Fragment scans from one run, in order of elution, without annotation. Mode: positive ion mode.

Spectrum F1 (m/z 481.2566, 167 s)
Top, over 50%: m/z 181.0494	481.2632
High, 20 to 50%: m/z 180.0075	223.2742	235.0875	258.9033	261.0984	276.9292	295.1991	351.0894	364.1874	398.9590	441.3118
Mid, 5 to 20%: m/z 466.3509

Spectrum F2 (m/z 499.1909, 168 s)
Top, over 50%: m/z 499.1977
High, 20 to 50%: m/z 131.0467	192.0176	194.0195	194.0337	260.9601	269.1448	313.2840	337.0756	343.0987	427.0252	428.2023	454.1307	469.1099

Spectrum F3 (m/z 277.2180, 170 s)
Top, over 50%: m/z 211.1373	241.0757	275.1434	275.1732	275.2062
High, 20 to 50%: m/z 275.0873

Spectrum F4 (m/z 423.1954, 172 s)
Top, over 50%: m/z 132.9699	147.0487	176.8359	214.0422	227.1241	233.1203	237.1059	263.0801	313.1996	314.1443	334.0060	402.1696	404.1438	421.2174

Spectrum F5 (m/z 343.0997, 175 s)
Top, over 50%: m/z 140.1185	181.0495
High, 20 to 50%: m/z 137.0212	139.0345	185.1547	193.0532	252.7592	297.1102	305.1818	306.1422	325.0925	327.0944	341.1989	341.2576

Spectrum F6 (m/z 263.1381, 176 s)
Top, over 50%: m/z 99.0449	117.0705	145.0663	148.1174	153.1074	163.1398	221.1823	227.1224	241.2983	245.1366	261.1047	261.1367
High, 20 to 50%: m/z 205.0791	221.0876

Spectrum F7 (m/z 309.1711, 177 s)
Top, over 50%: m/z 141.0744	238.0722	290.0546	307.1043	307.1540
High, 20 to 50%: m/z 116.0756	153.1272	219.0268	230.8889	239.0774	278.0597	291.1900	293.1781	309.1699

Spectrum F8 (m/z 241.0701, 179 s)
Top, over 50%: m/z 241.0727
High, 20 to 50%: m/z 155.0345	167.1065	179.0288	180.9540	181.0530	181.0826	205.1926	227.1061	239.0761
Mid, 5 to 20%: m/z 198.1276
Low, up to 5%: m/z 120.9177

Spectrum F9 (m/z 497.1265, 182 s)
Top, over 50%: m/z 151.0481	181.0476	218.9708	264.1205	474.6699
High, 20 to 50%: m/z 101.0236	226.9471	267.1567	267.9250	313.0965	344.1058	361.1398	414.2651	431.0116

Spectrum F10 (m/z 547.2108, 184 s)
Top, over 50%: m/z 547.2111
High, 20 to 50%: m/z 149.9542	170.0990	224.1253	257.0585	285.1366	353.0983	444.1046	466.2258	469.3079	472.9410	508.9691	526.9812	544.1679

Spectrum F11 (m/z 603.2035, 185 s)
Top, over 50%: m/z 603.2032
High, 20 to 50%: m/z 195.0104	214.9894	393.0769
Mid, 5 to 20%: m/z 301.1237	303.0886	308.0952	308.1197	351.1301	385.1698	440.1372	474.0410	547.2086	581.5413

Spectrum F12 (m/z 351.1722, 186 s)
Top, over 50%: m/z 185.0788	258.1251	267.1761	295.1817	351.1746
High, 20 to 50%: m/z 164.9163	211.9390	266.9484	299.1479	310.0866	311.0824	349.1562

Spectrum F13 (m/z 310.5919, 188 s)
Top, over 50%: m/z 152.0429	154.0719	197.1202	231.1702	245.0787	260.0252	263.0960	269.2493	281.2382	291.1026	308.1583	309.0779
High, 20 to 50%: m/z 171.0297	248.8916

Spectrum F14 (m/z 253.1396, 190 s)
Top, over 50%: m/z 253.1383
High, 20 to 50%: m/z 97.0994	111.0805	115.1126	121.0993	195.1689	222.0563	233.1565	234.1605	237.2252	251.0911
Mid, 5 to 20%: m/z 201.0319	209.1521	234.9377

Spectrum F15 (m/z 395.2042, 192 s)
Top, over 50%: m/z 395.2061
High, 20 to 50%: m/z 195.7645	205.0564	205.1362	260.1473	294.1741	311.1670	321.1642	375.2045	389.7185
Mid, 5 to 20%: m/z 290.1462	313.8374	393.1836	393.2312

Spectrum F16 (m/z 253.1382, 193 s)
Top, over 50%: m/z 253.1407
High, 20 to 50%: m/z 123.1184	151.1460	195.1051	211.1402	219.2272
Mid, 5 to 20%: m/z 149.1243	193.1556	194.0501	216.9229	237.0721	246.0768	251.1292	251.1702

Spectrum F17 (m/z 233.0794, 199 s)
Top, over 50%: m/z 233.0778
High, 20 to 50%: m/z 128.9499	147.0821	157.0208	185.1141	191.0852	193.8422	202.1115	203.0576	211.0158	216.1262	216.9609	231.1011	231.1309

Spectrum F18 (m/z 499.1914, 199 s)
Top, over 50%: m/z 497.1977	499.1891
High, 20 to 50%: m/z 164.0409	211.0794	226.1951	279.9014	289.1908	317.1640	333.1624	362.9197	379.2479	381.7286	392.9706	479.2339

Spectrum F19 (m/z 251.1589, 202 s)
Top, over 50%: m/z 251.1594
High, 20 to 50%: m/z 138.1512	148.0350	187.9765	208.0598	211.1025	216.9286	249.1226
Mid, 5 to 20%: m/z 191.0975

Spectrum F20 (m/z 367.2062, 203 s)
Top, over 50%: m/z 309.1737	367.2080
High, 20 to 50%: m/z 109.1008	207.0992	251.1259	252.1394	282.1836	291.1572	294.7341	296.2189	311.1668	327.2168	365.1939	365.2567

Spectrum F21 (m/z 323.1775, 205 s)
Top, over 50%: m/z 112.9215	114.9141	199.2104	206.1180	265.1371	276.9225	281.0380	294.9153	302.2059	305.1749	321.1751	321.2427	323.1817
High, 20 to 50%: m/z 305.2062

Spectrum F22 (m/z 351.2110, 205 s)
Top, over 50%: m/z 230.0852	351.2130
High, 20 to 50%: m/z 135.0042	148.1271	209.1177	235.0905	291.1165	294.2697	302.8914	305.2131	334.2096	349.1007	349.1640	349.1927

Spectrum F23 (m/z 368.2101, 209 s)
Top, over 50%: m/z 251.1230
High, 20 to 50%: m/z 163.0814	196.0794	204.0318	223.0750	223.1345	259.0347	292.1568	299.1827	313.0905	331.0843	362.2530	366.1429	368.2095

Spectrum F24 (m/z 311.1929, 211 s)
Top, over 50%: m/z 178.9968	207.1079	309.1700
High, 20 to 50%: m/z 151.0360	182.1205	191.0701	213.1230	267.0592	273.1794	287.6867	291.1947	309.1305	311.1905
Mid, 5 to 20%: m/z 181.0879

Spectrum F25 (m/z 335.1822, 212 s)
Top, over 50%: m/z 335.1814
High, 20 to 50%: m/z 122.9483	137.0582	293.2188	299.0722	309.0427	313.1887	325.6559
Mid, 5 to 20%: m/z 269.1185	297.2061	299.1342	305.3416	333.0387	333.1659

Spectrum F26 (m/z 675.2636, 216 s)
Top, over 50%: m/z 151.0415
High, 20 to 50%: m/z 109.0322	180.9914	181.0487	184.0109	277.0881	314.0963	315.1079	560.3981	607.4541	635.0294	655.2417
Mid, 5 to 20%: m/z 139.8642	274.0254

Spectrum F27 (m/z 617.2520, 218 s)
Top, over 50%: m/z 617.2485
Mid, 5 to 20%: m/z 231.1369	264.9200	266.1492	311.1844	337.1925	345.2550	489.1886	492.9287	537.8169	561.0816	569.1058	608.6566	615.2986

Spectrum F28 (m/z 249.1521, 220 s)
Top, over 50%: m/z 133.8526	135.0496	149.0975	202.9271	207.0963	209.1377	230.2178	238.0597	247.0892
Mid, 5 to 20%: m/z 196.8659

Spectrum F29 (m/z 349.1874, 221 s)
Top, over 50%: m/z 184.9786	250.0609	346.6764	349.1917
High, 20 to 50%: m/z 115.0485	221.0904	299.2960	304.1151	309.1407	331.2722	339.1394	347.2636
Mid, 5 to 20%: m/z 313.0197

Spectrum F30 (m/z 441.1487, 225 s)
Top, over 50%: m/z 441.1532
High, 20 to 50%: m/z 280.0444	288.9166	312.0837	329.0770	331.2206	339.6858	349.3608	361.2418	362.1659	420.2249	438.2436	439.2010	439.2294

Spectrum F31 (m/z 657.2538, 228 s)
Top, over 50%: m/z 181.0504
High, 20 to 50%: m/z 144.0615	184.0746	199.0575	269.0730	337.1669	343.0945	431.1563	490.9995	516.1837	523.6945	541.1870	593.6560	608.5633

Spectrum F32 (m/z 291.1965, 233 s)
Top, over 50%: m/z 203.1456	220.9456	244.0142	273.2254
High, 20 to 50%: m/z 129.0674	136.1211	224.9367	289.1570

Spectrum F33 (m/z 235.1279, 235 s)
Top, over 50%: m/z 235.1265
High, 20 to 50%: m/z 135.1151	200.9360	232.8616
Mid, 5 to 20%: m/z 105.1213	132.8772	145.0929	152.9473	191.9789	209.8060	209.9560	212.0607

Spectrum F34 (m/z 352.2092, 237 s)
Top, over 50%: m/z 204.0117	270.9760	312.3125	318.0898	321.0179	326.1089	350.1949
High, 20 to 50%: m/z 220.9988

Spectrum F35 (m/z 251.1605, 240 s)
Top, over 50%: m/z 251.1617
Mid, 5 to 20%: m/z 153.0188	185.9735	211.0071	215.9741	224.2327	235.1423	249.1048	249.1410	249.1904
Low, up to 5%: m/z 126.8991

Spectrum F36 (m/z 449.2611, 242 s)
Top, over 50%: m/z 186.1282	251.1542	311.8623	335.1852	350.0904	361.9533	379.2128	413.2285	428.1568	431.2925	434.2487
High, 20 to 50%: m/z 385.9515	447.2391

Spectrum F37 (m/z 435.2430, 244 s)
Top, over 50%: m/z 221.1111	232.2304	259.1336	263.1249	353.1431	432.2766	433.1750	435.2438
High, 20 to 50%: m/z 350.1052	419.2421	433.2040	433.2496
Mid, 5 to 20%: m/z 347.2138	375.4162

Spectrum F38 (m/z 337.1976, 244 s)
Top, over 50%: m/z 337.1992
High, 20 to 50%: m/z 273.1135
Mid, 5 to 20%: m/z 123.0388	133.9793	164.9420	197.0168	211.1314	245.0817	275.2028	320.8895	329.0590	335.1270	335.1913	335.2273

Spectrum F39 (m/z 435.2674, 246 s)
Top, over 50%: m/z 166.1455	359.8737	365.1181	367.2548	387.1684	433.1958	433.2300	435.2660
High, 20 to 50%: m/z 144.0949	184.0135	353.0160	359.2170	365.1448	433.2568

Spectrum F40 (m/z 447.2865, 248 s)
Top, over 50%: m/z 123.0498	172.1271	190.0560	193.1194	211.1284	236.1503	241.1404	263.1184	335.1705	409.2245	431.2633	445.1578	445.1956	445.3258

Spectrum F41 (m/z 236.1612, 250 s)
Top, over 50%: m/z 163.0837	212.9717	223.0985	236.1633
High, 20 to 50%: m/z 131.0147	134.9416	151.0994
Mid, 5 to 20%: m/z 76.9909	92.0174	127.1503
Low, up to 5%: m/z 115.0197

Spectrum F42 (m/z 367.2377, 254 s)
Top, over 50%: m/z 197.0559	200.0004	289.2957	303.2342	305.9123	329.2576	335.2071	365.1273	365.2328
High, 20 to 50%: m/z 257.0681	268.1660	299.1859	334.2531	365.1982

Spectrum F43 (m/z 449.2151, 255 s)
Top, over 50%: m/z 147.1862	167.0601	178.0580	187.8619	188.9711	245.1378	250.1239	262.1155	349.0225	355.2447	389.2304	394.2617	447.1886	447.2350

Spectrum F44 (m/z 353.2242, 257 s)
Top, over 50%: m/z 201.0545	281.0760	351.1712	351.2170
High, 20 to 50%: m/z 145.0641	153.0236	224.9604	234.1178	261.1432	267.1643	285.0426	308.8993	328.1714	350.7163

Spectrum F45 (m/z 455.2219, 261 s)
Top, over 50%: m/z 455.2264
Mid, 5 to 20%: m/z 120.9921	267.1210	283.9451	297.1138	325.9401	359.2211	364.1380	385.2405	386.2334	391.3863	432.7324	439.4907	453.2010

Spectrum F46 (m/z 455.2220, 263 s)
Top, over 50%: m/z 455.2255
Mid, 5 to 20%: m/z 98.0669	112.9787	123.9436	181.9434	197.0530	260.0190	277.0916	319.0030	383.8239	386.1514	435.2328	453.2391	453.2835

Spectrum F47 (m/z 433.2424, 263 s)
Top, over 50%: m/z 227.1335	245.1367	415.2311
High, 20 to 50%: m/z 125.0985	157.8150	201.0858	295.0898	299.2137	303.0890	376.0688	389.1845	397.2300	417.2279	431.2504

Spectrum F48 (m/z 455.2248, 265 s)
Top, over 50%: m/z 455.2263
High, 20 to 50%: m/z 154.9378	231.0885	309.3054	322.1137	373.2793	425.8169
Mid, 5 to 20%: m/z 180.8067	323.0789	413.2733	426.0922	450.0005	451.5133	452.2791

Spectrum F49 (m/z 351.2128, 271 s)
Top, over 50%: m/z 209.1204	349.1998	351.2099
High, 20 to 50%: m/z 129.0673	146.1040	151.0725	216.9198	222.0533	259.0888	295.2193	303.1787	311.1983	311.2896	349.2381

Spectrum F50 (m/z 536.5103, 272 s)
Top, over 50%: m/z 149.0610	165.0902	165.1286	205.0420	250.1679	274.9188	308.1896	436.2459	534.3144
High, 20 to 50%: m/z 179.1325	193.0808	398.7241	465.2937	492.9947

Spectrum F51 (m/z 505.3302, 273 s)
Top, over 50%: m/z 505.3346
High, 20 to 50%: m/z 170.0005
Mid, 5 to 20%: m/z 235.7684	248.9638	250.1702	251.1732	300.9719	317.1640	321.2319	343.2203	366.2906	415.2217	430.2847	471.3022

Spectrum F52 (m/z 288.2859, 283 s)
Top, over 50%: m/z 288.2860
High, 20 to 50%: m/z 220.9433
Mid, 5 to 20%: m/z 116.8445	136.8838	150.0737	155.0096	196.9665	214.0799	219.1210	231.0915	234.1422	274.2428

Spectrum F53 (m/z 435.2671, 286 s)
Top, over 50%: m/z 435.2693
High, 20 to 50%: m/z 98.9161	217.1573	223.1313	240.9057	245.0755	261.1175	299.1861	306.1003	335.1852	338.1396	383.1141	414.9904	433.2084

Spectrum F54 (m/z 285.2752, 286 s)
Top, over 50%: m/z 137.0981	187.1125	227.0819	240.9212	241.2209	245.0817	261.2397	283.1506
Mid, 5 to 20%: m/z 102.9208

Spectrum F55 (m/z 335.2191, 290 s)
Top, over 50%: m/z 194.0832	275.1268	333.2011
High, 20 to 50%: m/z 263.1218	275.1565	277.2404	291.2284	311.2966	315.2209	315.2668	333.1151	333.2676
Mid, 5 to 20%: m/z 291.0009	330.9282

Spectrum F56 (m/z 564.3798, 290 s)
Top, over 50%: m/z 137.0631	304.1672	339.2164	437.6855	564.3826
High, 20 to 50%: m/z 131.0557	239.1357	379.1585	431.0899	470.1275	493.2953	508.3228	509.2791	527.3077

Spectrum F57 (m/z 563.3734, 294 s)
Top, over 50%: m/z 563.3713
High, 20 to 50%: m/z 151.0676	204.0400	226.9559	278.2121	280.1176	303.1925	307.1945	313.1711	379.8059	381.2502	492.9106	502.2159	535.3038

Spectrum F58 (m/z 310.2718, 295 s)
Top, over 50%: m/z 310.2704
High, 20 to 50%: m/z 109.1028	135.0411	156.9259	181.8653	200.8542	224.0836	251.1416	277.7609	283.1706	308.1966
Mid, 5 to 20%: m/z 166.1917

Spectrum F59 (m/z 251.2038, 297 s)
Top, over 50%: m/z 151.0016	178.1270	191.1415	234.9377	245.1066	249.0988	249.1459	249.1836	249.2181
High, 20 to 50%: m/z 115.0485	232.9225
Mid, 5 to 20%: m/z 168.1165

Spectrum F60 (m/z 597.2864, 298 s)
Top, over 50%: m/z 277.9368	403.9714	491.8156	597.2835
High, 20 to 50%: m/z 177.1270	199.0979	323.1359	345.1254	392.2093	491.8773	519.4125	595.2668	595.3008	595.3459

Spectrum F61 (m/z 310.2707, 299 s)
Top, over 50%: m/z 310.2713
Mid, 5 to 20%: m/z 149.1316	157.9324	176.0215	183.8408	189.1079	213.0444	215.0916	225.1097	250.2152	271.2668	290.8889	294.8434	308.0115

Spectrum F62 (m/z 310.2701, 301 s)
Top, over 50%: m/z 310.2730
Mid, 5 to 20%: m/z 135.0481	151.0335	186.1229	207.1279	211.1171	213.1143	223.9349	240.0818	261.2110	280.2945	285.8869	292.8954	308.1549

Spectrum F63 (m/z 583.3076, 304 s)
Top, over 50%: m/z 169.0882	311.0193	580.3134	583.3124
High, 20 to 50%: m/z 95.0879	223.1580	326.9503	365.1449	399.1733	408.8746	466.9739	539.4149	581.2762	581.3187

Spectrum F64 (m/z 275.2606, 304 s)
Top, over 50%: m/z 191.1442	203.1824	209.9819	263.1411	273.1529
High, 20 to 50%: m/z 145.0402	211.9912
Mid, 5 to 20%: m/z 238.7820

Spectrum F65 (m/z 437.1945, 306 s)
Top, over 50%: m/z 437.1890
High, 20 to 50%: m/z 226.9507	232.0272	251.1226	256.1370	265.1790	299.2029	312.0063	361.1736	363.1394	380.8112	385.8145	393.1755	435.2780

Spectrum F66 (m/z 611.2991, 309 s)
Top, over 50%: m/z 611.3034
Mid, 5 to 20%: m/z 135.0040	139.1095	193.1194	211.0937	292.8950	345.2029	363.1810	441.3488	527.9933	552.9031	604.3035	609.3682	609.4124

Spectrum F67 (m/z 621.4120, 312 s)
Top, over 50%: m/z 621.4195
Mid, 5 to 20%: m/z 198.9182	206.2436	249.1051	278.1592	350.0532	409.3416	426.0550	429.3026	556.0013	556.7197	562.2937	607.3392	619.3569

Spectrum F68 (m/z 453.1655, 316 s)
Top, over 50%: m/z 453.1663
Mid, 5 to 20%: m/z 176.0187	261.0241	262.9280	285.9101	290.0746	320.1339	359.2660	369.2446	413.2567	415.2011	435.3027	449.2067	451.2423

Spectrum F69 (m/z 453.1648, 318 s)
Top, over 50%: m/z 453.1677
Mid, 5 to 20%: m/z 105.0661	219.1327	324.1312	433.2579
Low, up to 5%: m/z 246.3014	251.2015	308.2000	350.8877	363.3139	372.2184	382.1952	411.5026	426.8357

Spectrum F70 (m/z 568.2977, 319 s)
Top, over 50%: m/z 437.1895
High, 20 to 50%: m/z 158.1175	181.1065	425.2130	438.1874	439.2107	459.3580	509.9754	519.0042	521.1530	525.1709	547.3249	548.3824	566.3264

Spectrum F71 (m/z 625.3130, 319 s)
Top, over 50%: m/z 625.3116
Mid, 5 to 20%: m/z 143.1170	161.0087	190.1109	292.8984	300.8853	301.2065	303.1267	437.2068	438.1835	438.2069	488.4622	493.1095	623.2773

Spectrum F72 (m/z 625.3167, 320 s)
Top, over 50%: m/z 625.3179
High, 20 to 50%: m/z 438.1866
Mid, 5 to 20%: m/z 227.1300	268.9587	351.9886	355.1660	374.2027	435.1701	437.1845	488.7573	598.3497	621.6241	623.2578	623.3484

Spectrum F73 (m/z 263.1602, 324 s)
Top, over 50%: m/z 263.1593
High, 20 to 50%: m/z 170.8527	261.1336	261.1915
Mid, 5 to 20%: m/z 212.1506
Low, up to 5%: m/z 248.7220

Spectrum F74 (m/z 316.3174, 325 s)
Top, over 50%: m/z 136.0538	196.9303	249.1900	258.1032	275.1996	277.2074	277.8739	286.7692	303.2933	309.9638
High, 20 to 50%: m/z 160.8321	231.0855	275.9760

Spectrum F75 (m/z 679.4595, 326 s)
Top, over 50%: m/z 679.4618
High, 20 to 50%: m/z 365.1260	468.8771	472.9327	540.2845	649.8505	676.8174	677.3852
Mid, 5 to 20%: m/z 163.9339	270.9732	421.1600	422.8036	427.8276	443.2580

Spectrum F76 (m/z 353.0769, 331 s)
Top, over 50%: m/z 351.2159	353.0769
High, 20 to 50%: m/z 300.9147
Mid, 5 to 20%: m/z 175.1301	178.1005	189.1162	226.9500	228.1269	271.0288	288.9193	289.1807	314.2979	331.2253	335.2094

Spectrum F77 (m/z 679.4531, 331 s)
Top, over 50%: m/z 679.4500
High, 20 to 50%: m/z 149.0198	203.1314	337.1068	340.3502	365.1202	366.1421	367.2626	390.2686	437.1986	528.3322	587.2720	676.8639	677.4491

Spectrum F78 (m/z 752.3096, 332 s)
Top, over 50%: m/z 437.1946
High, 20 to 50%: m/z 287.1265	438.1920
Mid, 5 to 20%: m/z 226.9500	303.1271	307.7252	313.0832	337.1082	338.0937	338.1213	372.8410	409.1605	439.2030	545.3434

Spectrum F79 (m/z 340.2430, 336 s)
Top, over 50%: m/z 338.1057	338.2978
High, 20 to 50%: m/z 269.0991	302.2023	321.1534	335.1817	337.0865	338.0701
Mid, 5 to 20%: m/z 338.2238

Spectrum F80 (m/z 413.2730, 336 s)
Top, over 50%: m/z 241.8179	341.6623	364.1606	395.2148	406.7043	411.2190
High, 20 to 50%: m/z 119.0797	273.0510	298.9209	352.2612	357.1530	360.1306	370.1288	378.0627

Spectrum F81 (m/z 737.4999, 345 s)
Top, over 50%: m/z 737.5055
High, 20 to 50%: m/z 128.9566	226.9458	257.1895	299.1929	327.0080	399.1656	533.2985	613.9466	641.3193	643.4582	657.4017	714.5000	718.9812

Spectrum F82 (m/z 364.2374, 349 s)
Top, over 50%: m/z 151.0651	194.0249	200.0341	212.0520	225.1873	226.9542	249.1803	279.1558	288.8895	318.7501	336.0857	347.2621	362.2251	362.2360

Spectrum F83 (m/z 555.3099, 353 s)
Top, over 50%: m/z 289.1532
High, 20 to 50%: m/z 90.9666	209.0975	252.9206	289.1130	291.1509	493.0966	495.7697	511.2935	519.2313	534.9636	537.0048
Mid, 5 to 20%: m/z 240.9151	290.1461

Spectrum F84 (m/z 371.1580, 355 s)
Top, over 50%: m/z 369.2609	371.1602
High, 20 to 50%: m/z 155.9227	259.1624	271.1695	301.2202	355.8936
Mid, 5 to 20%: m/z 221.1554	307.8436	329.0984	342.9545	348.1935	369.1221
Low, up to 5%: m/z 267.9964

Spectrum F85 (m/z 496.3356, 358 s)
Top, over 50%: m/z 496.3348
High, 20 to 50%: m/z 226.9511
Mid, 5 to 20%: m/z 104.1091	184.0724	226.8660	259.1721	317.1921	363.1986	381.2502	399.0858	469.3897	478.3374	493.2594	494.2809

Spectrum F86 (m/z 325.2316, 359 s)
Top, over 50%: m/z 325.2332
High, 20 to 50%: m/z 323.6872
Mid, 5 to 20%: m/z 111.1162	144.0280	155.1087	214.8290	249.2622	264.1592	265.1727	283.2645	286.2705	307.2610	316.9513	323.1529

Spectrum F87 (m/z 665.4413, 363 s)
Top, over 50%: m/z 365.1339	665.4500
High, 20 to 50%: m/z 226.9454	227.9436	369.1761	371.1750	387.2391	437.3027	437.3318	439.1401	439.2819	492.8845	555.9170	662.3251

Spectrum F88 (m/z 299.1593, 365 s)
Top, over 50%: m/z 299.1602
Mid, 5 to 20%: m/z 142.0690	161.0189	218.7794	219.2065	251.9404	253.2499	256.2646	257.2661	265.2505	282.2767	282.8995	297.1754	297.2372

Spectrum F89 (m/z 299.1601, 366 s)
Top, over 50%: m/z 257.2490	282.2710	299.1635
High, 20 to 50%: m/z 203.1314	265.2635	279.2258	297.2406
Mid, 5 to 20%: m/z 137.1261	186.1989	191.1360	204.8968	213.0997	229.0237	236.8698

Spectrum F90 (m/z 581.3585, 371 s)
Top, over 50%: m/z 581.3645
High, 20 to 50%: m/z 158.9646	411.0146	457.2960	507.8206	550.2394	579.3168
Mid, 5 to 20%: m/z 98.9696	188.0639	230.1183	251.1133	306.8705	392.2489	561.3409

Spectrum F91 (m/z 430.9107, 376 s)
Top, over 50%: m/z 365.1517	366.1402
High, 20 to 50%: m/z 162.9009	215.2639	226.9534	278.8933	296.0819	317.1994	355.1622	362.2754	365.1222	382.1954	429.2367
Mid, 5 to 20%: m/z 369.2296

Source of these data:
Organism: Homo sapiens
Acquired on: maXis
Preparation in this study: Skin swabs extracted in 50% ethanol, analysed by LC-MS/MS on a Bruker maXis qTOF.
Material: facial skin swab
Time: day 9
Title: 3D molecular analysis of skin surface Time Course -man-Face. MS/MS Data
MassIVE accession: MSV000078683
